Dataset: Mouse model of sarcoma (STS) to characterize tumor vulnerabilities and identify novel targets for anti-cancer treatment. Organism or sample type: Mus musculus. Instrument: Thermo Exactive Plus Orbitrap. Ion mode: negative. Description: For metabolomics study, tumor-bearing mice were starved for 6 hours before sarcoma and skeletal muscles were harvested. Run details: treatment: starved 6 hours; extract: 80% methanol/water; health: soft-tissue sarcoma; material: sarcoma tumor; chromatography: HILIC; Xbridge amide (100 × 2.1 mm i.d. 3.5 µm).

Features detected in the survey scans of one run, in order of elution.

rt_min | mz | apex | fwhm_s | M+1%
1.50 | 107.050 | 1.3e5 | 6 | 6
1.50 | 241.072 | 1.1e5 | 7 | 38
1.50 | 79.956 | 1.1e5 | 6 | -
1.50 | 79.957 | 9.9e4 | 10 | -
1.50 | 315.137 | 9.3e4 | 10 | 7
1.50 | 293.180 | 9.1e4 | 11 | 31
1.50 | 203.002 | 8.6e4 | 14 | -
1.50 | 188.007 | 6.6e4 | 8 | -
1.50 | 84.802 | 6.5e4 | 7 | -
1.50 | 609.331 | 6.0e4 | 6 | -
1.50 | 421.203 | 5.6e4 | 7 | -
1.50 | 379.156 | 5.5e4 | 11 | -
1.50 | 381.247 | 5.4e4 | 6 | -
1.50 | 279.034 | 5.3e4 | 8 | -
1.50 | 239.073 | 4.8e4 | 6 | -
1.50 | 79.955 | 4.6e4 | 9 | -
1.50 | 74.290 | 4.6e4 | 8 | -
1.50 | 289.091 | 4.3e4 | 7 | -
1.50 | 341.180 | 3.8e4 | 10 | -
1.50 | 184.019 | 3.7e4 | 9 | -
1.50 | 335.169 | 3.3e4 | 8 | -
1.50 | 79.517 | 3.3e4 | 6 | -
1.50 | 397.198 | 3.0e4 | 6 | -
1.50 | 81.549 | 2.1e4 | 7 | -
1.50 | 121.066 | 1.7e4 | 9 | -
1.50 | 307.195 | 1.6e4 | 9 | -
1.50 | 78.045 | 1.6e4 | 7 | -
1.50 | 673.362 | 1.4e4 | 6 | -
1.50 | 253.089 | 1.2e4 | 8 | -
1.53 | 281.122 | 9.0e4 | 9 | -
1.53 | 79.957 | 8.2e4 | 11 | -
1.53 | 465.304 | 8.2e4 | 7 | 41
1.53 | 251.129 | 6.8e4 | 10 | -
1.53 | 501.313 | 5.0e4 | 6 | 52
1.53 | 269.122 | 3.9e4 | 7 | -
1.53 | 195.015 | 3.2e4 | 9 | -
1.53 | 307.138 | 3.2e4 | 10 | -
1.53 | 242.013 | 2.6e4 | 11 | -
1.53 | 425.109 | 2.5e4 | 4 | -
1.53 | 497.167 | 2.4e4 | 10 | -
1.53 | 211.042 | 1.8e4 | 7 | -
1.53 | 351.200 | 1.8e4 | 6 | -
1.53 | 331.138 | 1.2e4 | 8 | -
1.53 | 179.883 | 1.0e4 | 10 | -
1.55 | 213.964 | 2.0e5 | 10 | -
1.55 | 291.125 | 1.1e5 | 7 | 27
1.55 | 386.237 | 8.9e4 | 7 | -
1.55 | 202.018 | 5.4e4 | 10 | -
1.55 | 367.286 | 4.7e4 | 7 | -
1.55 | 327.164 | 3.8e4 | 9 | -
1.55 | 339.253 | 3.7e4 | 7 | -
1.55 | 234.064 | 3.1e4 | 9 | -
1.55 | 213.001 | 3.1e4 | 11 | -
1.55 | 157.901 | 2.8e4 | 9 | -
1.55 | 248.006 | 2.5e4 | 6 | -
1.55 | 417.211 | 2.0e4 | 6 | -
1.55 | 130.962 | 1.9e4 | 6 | -
1.55 | 355.195 | 1.9e4 | 10 | -
1.57 | 865.508 | 2.3e5 | 9 | 56
1.57 | 362.237 | 1.4e5 | 6 | -
1.57 | 390.269 | 1.4e5 | 7 | -
1.57 | 388.253 | 1.2e5 | 7 | -
1.57 | 841.508 | 6.2e4 | 11 | 52
1.57 | 162.903 | 5.5e4 | 10 | -
1.57 | 249.154 | 5.4e4 | 7 | -
1.57 | 344.154 | 5.3e4 | 6 | -
1.57 | 188.002 | 5.1e4 | 10 | -
1.57 | 164.900 | 3.5e4 | 9 | -
1.57 | 843.522 | 3.1e4 | 7 | -
1.57 | 583.257 | 3.0e4 | 7 | -
1.57 | 305.176 | 2.7e4 | 7 | -
1.57 | 839.492 | 2.2e4 | 6 | -
1.57 | 431.140 | 2.0e4 | 9 | -
1.57 | 203.989 | 1.9e4 | 14 | -
1.57 | 389.310 | 1.5e4 | 6 | -
1.57 | 187.042 | 1.1e4 | 6 | -
1.57 | 155.010 | 9.5e3 | 9 | -
1.57 | 818.594 | 9.5e3 | 6 | -
1.60 | 817.506 | 1.4e5 | 9 | 46
1.60 | 178.880 | 9.3e4 | 14 | -
1.60 | 217.018 | 5.7e4 | 9 | -
1.60 | 793.506 | 4.5e4 | 12 | 52
1.60 | 180.879 | 3.9e4 | 13 | -
1.60 | 272.231 | 3.4e4 | 14 | -
1.60 | 233.013 | 2.9e4 | 9 | -
1.60 | 461.267 | 2.5e4 | 6 | -
1.60 | 791.491 | 1.8e4 | 7 | -
1.62 | 112.986 | 3.7e5 | 10 | -
1.62 | 207.012 | 1.5e5 | 9 | -
1.62 | 277.145 | 9.0e4 | 9 | 17
1.62 | 279.996 | 7.7e4 | 10 | -
1.62 | 218.997 | 5.3e4 | 10 | -
1.62 | 183.103 | 4.4e4 | 10 | -
1.62 | 118.904 | 4.2e4 | 7 | -
1.62 | 253.181 | 3.6e4 | 7 | -
1.62 | 437.268 | 3.4e4 | 6 | -
1.62 | 116.907 | 3.3e4 | 9 | -
1.62 | 463.284 | 2.0e4 | 4 | -
1.62 | 176.984 | 1.7e4 | 7 | -
1.62 | 203.023 | 1.1e4 | 7 | -
